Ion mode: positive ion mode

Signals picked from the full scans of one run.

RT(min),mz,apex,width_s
13.23,570.456,1.5e1,8
13.23,182.975,3.4e1,7
13.24,184.987,4.9e1,5
13.24,546.406,1.1e1,4
13.26,115.968,3.1e1,7
13.26,340.359,1.4e1,2
13.26,490.162,1.2e1,5
13.27,526.433,3.2e1,7
13.28,158.973,1.9e1,5
13.28,117.962,1.1e1,3
13.28,184.992,5.5e1,18
13.28,489.177,2.9e1,11
13.29,141.967,6.0e1,6
13.29,156.990,1.2e1,3
13.29,144.988,1.1e1,2
13.30,488.177,1.6e1,5
13.30,531.394,1.6e1,5
13.30,264.249,1.1e1,5
13.32,155.008,2.0e1,5
13.32,100.016,1.6e1,6
13.33,140.999,3.6e1,13
13.33,493.183,3.4e1,4
13.33,101.511,1.5e1,7
13.34,491.179,6.0e1,12
13.34,100.013,1.9e1,15
13.34,128.955,1.3e1,6
13.34,465.369,1.2e1,6
13.34,141.963,5.6e1,11
13.34,113.018,2.6e1,14
13.34,436.261,2.0e1,5
13.34,156.994,1.1e1,3
13.35,143.965,5.0e1,10
13.35,182.970,4.6e1,12
13.35,165.989,1.5e1,8
13.35,256.919,1.3e1,3
13.37,241.890,2.7e1,15
13.37,140.960,1.7e1,3
13.38,488.169,1.8e1,4
13.39,110.020,3.4e1,19
13.39,487.369,3.0e1,4
13.39,243.887,2.7e1,5
13.39,115.966,2.5e1,3
13.39,145.960,2.2e1,14
13.39,531.383,1.2e1,5
13.41,111.122,3.4e1,5
13.41,185.995,1.2e1,3
13.41,353.266,1.2e1,3
13.42,101.012,1.2e1,17
13.43,199.172,3.4e1,8
13.43,532.377,1.1e1,4
13.44,117.959,1.3e1,10
13.45,158.969,2.3e1,9
13.45,102.094,1.2e1,8
13.45,141.988,2.1e1,5
13.46,184.989,4.8e1,6
13.46,487.363,2.2e1,6
13.47,304.977,2.6e1,4
13.47,165.992,2.2e1,6
13.48,484.276,2.6e1,3
13.49,140.999,2.9e1,6
13.49,263.242,2.1e1,10
13.50,111.119,3.3e1,6
13.50,579.203,2.0e1,4
13.50,482.423,2.0e1,5
13.51,536.193,4.8e1,5
13.51,1021.471,3.6e1,4
13.51,300.990,3.3e1,5
13.52,537.198,5.9e1,6
13.52,918.539,2.7e1,6
13.52,223.997,2.5e1,6
13.52,511.733,2.2e1,7
13.53,540.195,5.3e1,3
13.53,917.524,5.1e1,19
13.53,449.252,1.8e1,3
13.53,491.182,1.7e1,5
13.53,101.508,1.1e1,4
13.54,300.985,4.4e1,4
13.54,510.228,1.5e1,6
13.56,639.118,2.8e1,3
13.56,184.993,4.3e1,18
13.56,270.603,3.3e1,9
13.56,158.965,2.1e1,9
13.56,582.223,1.4e1,4
13.57,110.023,2.1e1,5
13.57,510.246,2.0e1,4
13.57,526.448,1.1e1,6
13.59,918.526,2.2e1,5
13.59,100.011,1.5e1,4
13.59,485.287,1.4e1,7
13.59,137.966,1.2e1,5
13.60,154.975,2.5e1,6
13.60,115.971,2.3e1,6
13.60,514.314,1.5e1,3
13.60,538.708,1.5e1,2
13.60,142.993,1.4e1,9
13.61,300.983,3.8e1,6
13.61,988.517,2.2e1,4
13.61,482.406,1.9e1,4
13.61,512.730,1.8e1,6
13.61,114.076,1.1e1,5
13.61,584.491,1.0e1,5
13.62,484.292,5.7e1,4
13.62,113.964,2.8e1,4
13.62,241.888,2.1e1,6
13.63,270.603,3.2e1,3
13.63,112.519,2.6e1,22
13.64,780.848,1.6e1,4
13.64,778.810,1.4e1,9
13.64,137.971,1.4e1,8
13.64,658.518,1.3e1,3
13.65,291.613,3.6e1,6
13.66,512.236,5.7e1,15
13.66,968.543,1.6e1,5
13.66,111.118,1.0e1,5
13.67,987.536,4.9e1,10
13.67,300.990,4.3e1,5
13.67,1018.440,1.7e1,8
13.67,537.684,1.5e1,8
13.67,808.302,1.1e1,6
13.67,269.103,2.9e1,8
13.67,539.688,2.8e1,6
13.67,579.205,2.3e1,11
13.67,709.214,2.0e1,7
13.67,165.994,1.7e1,6
13.67,640.128,1.6e1,6
13.67,1123.387,1.4e1,8
13.67,114.018,1.1e1,6
13.68,538.197,4.7e1,10
13.68,580.210,3.1e1,8
13.68,713.203,2.8e1,8
13.68,510.231,2.7e1,3
13.68,1083.380,1.8e1,4
13.68,570.466,1.2e1,4
13.68,585.202,1.0e1,4
13.69,528.339,4.1e1,7
13.69,399.407,1.1e1,6
13.70,578.204,5.7e1,16
13.70,947.533,5.6e1,13
13.70,536.195,5.6e1,11
13.70,711.204,5.6e1,7
13.70,1019.458,3.5e1,4
13.70,1503.742,2.7e1,5
13.70,113.969,2.0e1,11
13.71,304.983,4.7e1,20
13.71,291.615,4.0e1,7
13.71,781.337,2.8e1,5
13.71,1025.458,1.7e1,3
13.71,241.896,1.6e1,3
13.71,606.243,1.1e1,3
13.72,711.214,5.6e1,16
13.72,685.119,2.3e1,4
13.72,1023.473,4.8e1,10
13.72,543.198,3.0e1,4
13.72,145.962,2.2e1,6
13.72,779.337,1.5e1,7
13.72,510.730,1.4e1,3
13.73,336.335,6.0e1,9
13.73,300.983,4.5e1,7
13.73,467.283,2.7e1,5
13.73,512.733,2.7e1,5
13.73,537.694,2.1e1,7
13.73,1503.712,1.9e1,4
13.73,988.518,1.9e1,6
13.73,292.112,1.9e1,6
13.73,745.431,1.1e1,4
13.74,271.100,5.9e1,12
13.74,525.379,2.0e1,4
13.74,781.834,1.4e1,6
13.74,512.419,1.3e1,5
13.74,114.075,1.2e1,7
13.75,111.522,4.2e1,4
13.75,468.403,2.2e1,8
13.75,1018.479,1.8e1,5
13.75,140.958,1.2e1,7
13.76,143.966,4.1e1,5
13.76,243.890,2.8e1,8
13.76,284.921,1.7e1,4
13.76,443.339,1.2e1,3
13.77,141.001,3.2e1,8
13.78,143.963,4.1e1,4
13.78,543.210,1.8e1,6
13.78,101.014,1.2e1,7
13.78,145.958,2.0e1,4
13.78,158.963,1.5e1,5
13.79,417.247,3.3e1,6
13.81,111.524,4.1e1,4
13.81,506.260,3.1e1,7
13.81,512.429,2.8e1,5
13.82,536.192,3.2e1,5
13.82,223.993,2.4e1,4
13.83,408.369,2.6e1,4
13.83,686.125,1.2e1,3
13.84,113.965,2.3e1,13
13.84,641.123,1.1e1,6
13.85,243.894,3.3e1,6
13.85,100.960,1.1e1,3
13.86,143.965,5.9e1,6
13.86,364.352,2.1e1,6
13.86,394.358,1.3e1,6
13.87,579.193,1.9e1,2
13.87,156.994,1.3e1,5
13.88,138.984,1.4e1,5
13.88,158.970,1.3e1,5
13.90,154.971,1.4e1,6
13.91,101.510,1.3e1,7
13.91,702.528,1.3e1,5
13.92,418.253,1.3e1,6
13.93,184.990,5.3e1,13
13.93,101.012,1.5e1,5
13.93,101.968,1.2e1,9
13.96,113.969,2.3e1,6
13.96,117.964,1.5e1,19
13.97,115.968,2.5e1,8
13.98,145.958,2.7e1,10
13.98,158.965,1.2e1,3
13.99,417.250,3.1e1,9
13.99,142.993,2.1e1,10
13.99,550.413,1.1e1,2
13.99,241.888,2.9e1,5
13.99,101.015,1.6e1,4
14.02,101.510,1.2e1,5
14.03,184.989,6.0e1,11
14.03,243.889,5.1e1,11
14.03,245.234,2.0e1,4
14.04,355.288,2.8e1,3
14.04,284.919,2.4e1,4
14.04,463.134,1.2e1,4
14.04,102.129,1.0e1,5
14.05,263.243,5.8e1,4
14.05,445.130,2.7e1,4
14.05,144.986,2.2e1,11
14.05,138.986,1.1e1,3
14.05,223.990,2.6e1,6
14.05,101.071,1.8e1,4
14.05,371.107,1.6e1,4
14.05,297.092,1.2e1,4
14.06,241.892,2.7e1,8
14.06,115.970,2.5e1,9
14.06,485.126,2.0e1,8
14.07,154.978,1.6e1,6
14.07,223.066,1.4e1,4
14.08,101.009,1.4e1,7
14.08,443.345,1.1e1,3
14.09,117.964,1.3e1,8
14.09,158.964,1.2e1,4
14.10,435.257,1.4e1,8
14.10,100.014,2.4e1,27
14.12,235.176,2.3e1,5
14.13,352.329,5.3e1,5
14.13,113.017,3.6e1,25
14.13,610.375,2.4e1,5
14.14,243.889,4.6e1,10
14.14,261.232,2.9e1,6
14.14,702.558,2.3e1,4
14.14,145.961,1.4e1,3
14.14,392.210,1.1e1,5
14.15,184.987,4.8e1,4
14.15,101.509,2.1e1,6
14.15,225.044,1.3e1,3
14.16,182.969,4.6e1,7
14.16,113.966,2.7e1,6
14.16,435.090,1.5e1,4
14.16,746.581,1.4e1,5
14.18,138.982,1.6e1,4
14.19,497.321,4.6e1,5
14.19,384.207,4.1e1,2
14.19,756.543,1.6e1,4
14.20,113.971,1.3e1,4
14.21,145.959,2.4e1,3
14.21,245.893,2.1e1,5
14.21,533.418,1.8e1,6
14.23,384.201,6.1e1,6
14.23,728.500,4.3e1,7
14.23,245.889,2.1e1,4
14.23,158.968,1.7e1,4
14.24,100.016,2.7e1,3
14.24,813.405,2.5e1,4
14.24,101.012,1.3e1,7
14.25,337.278,3.3e1,8
14.25,728.509,3.3e1,6
14.25,263.240,1.8e1,3
14.26,385.203,3.5e1,9
14.26,384.703,3.2e1,6
14.27,600.425,5.1e1,6
14.27,101.075,2.8e1,21
14.27,182.967,4.9e1,15
14.27,634.433,3.6e1,7
14.27,101.009,1.4e1,4
14.27,137.968,1.3e1,9
14.28,615.412,5.3e1,3
14.28,110.021,2.6e1,20
14.28,618.440,2.2e1,6
14.29,616.414,5.3e1,4
14.29,186.986,3.6e1,8
14.30,631.413,1.2e1,3
14.30,433.246,1.1e1,3
14.31,616.428,4.8e1,7
14.32,487.362,1.5e1,7
14.32,581.402,1.1e1,4
14.32,145.959,2.7e1,6
14.32,142.996,2.3e1,6
14.33,114.018,1.4e1,4
14.33,125.971,1.1e1,6
14.34,115.968,2.5e1,23
14.35,526.446,1.3e1,5
14.36,165.994,1.6e1,6
14.36,452.408,1.5e1,7
14.36,158.970,1.3e1,4
14.36,156.994,1.1e1,6
14.38,526.434,1.5e1,4
14.38,141.991,3.5e1,9
14.39,101.510,1.4e1,14
14.41,113.966,1.9e1,11
14.42,256.922,1.4e1,7
14.43,422.386,2.1e1,7
14.43,466.427,1.8e1,7
14.43,101.013,1.4e1,11
14.43,101.070,2.4e1,8
14.44,284.918,2.7e1,3
14.45,367.198,4.1e1,6
14.45,149.032,1.5e1,5
14.46,369.193,1.9e1,5
14.48,138.979,1.9e1,7
14.49,142.994,1.9e1,3
14.49,165.989,1.5e1,3
14.51,186.982,3.1e1,5
14.52,100.017,2.0e1,5
14.53,480.467,1.1e1,7
14.53,566.571,1.1e1,7
14.54,613.229,2.6e1,3
14.54,466.264,2.4e1,4
14.54,241.894,2.3e1,3
14.54,142.991,1.9e1,4
14.55,313.919,1.1e1,5
14.55,101.010,1.1e1,5
14.56,113.018,3.6e1,6
14.57,111.522,5.8e1,51
14.57,594.605,1.4e1,5
14.57,512.532,1.1e1,5
14.58,505.265,2.7e1,6
14.58,156.990,1.1e1,10
14.59,245.892,2.4e1,4
14.60,140.998,4.3e1,19
14.60,182.964,4.0e1,2
14.60,142.995,2.4e1,7
14.60,482.441,1.7e1,5
14.61,541.187,1.8e1,5
14.62,141.986,4.2e1,8
14.62,241.887,2.1e1,5
14.62,101.077,2.0e1,4
14.62,552.544,1.7e1,3
14.63,311.268,3.7e1,2
14.63,321.199,1.7e1,4
14.63,154.971,1.1e1,4
14.64,271.104,1.9e1,7
14.64,138.982,1.5e1,4
14.64,550.535,1.4e1,5
14.64,417.247,1.2e1,6
14.64,548.541,1.1e1,4
14.64,622.643,1.0e1,5
14.65,659.294,5.1e1,5
14.65,562.547,1.4e1,3
14.65,223.994,3.7e1,8
14.65,388.147,2.5e1,5
14.65,368.627,2.2e1,5
14.65,389.154,1.5e1,5
14.65,536.177,1.1e1,5
14.66,539.197,4.7e1,4
14.66,367.638,3.4e1,4
14.66,682.367,2.4e1,4
14.67,367.630,4.4e1,4
14.67,613.233,2.4e1,6
14.67,338.348,1.7e1,6
14.67,114.076,1.5e1,4
14.68,422.396,1.2e1,4
14.69,245.885,2.8e1,7
14.69,313.272,2.1e1,4
14.69,244.890,1.9e1,13
14.69,725.397,1.0e1,5
14.70,311.265,4.9e1,9
14.71,223.991,3.0e1,7
14.71,101.074,2.6e1,3
14.71,552.541,1.7e1,4
14.71,145.962,2.9e1,7
14.72,530.412,1.3e1,4
14.72,584.485,1.0e1,5
14.73,480.460,1.7e1,8
14.74,492.468,1.7e1,8
14.74,592.601,1.4e1,4
14.75,510.493,1.9e1,6
14.75,566.576,1.5e1,4
14.76,484.499,1.7e1,7
14.76,538.549,1.2e1,5
14.76,433.249,1.6e1,3
14.77,466.271,4.2e1,5
14.77,576.557,1.3e1,8
14.77,114.076,1.1e1,4
14.78,186.986,3.4e1,9
14.78,114.018,1.3e1,11
14.79,494.474,1.9e1,8
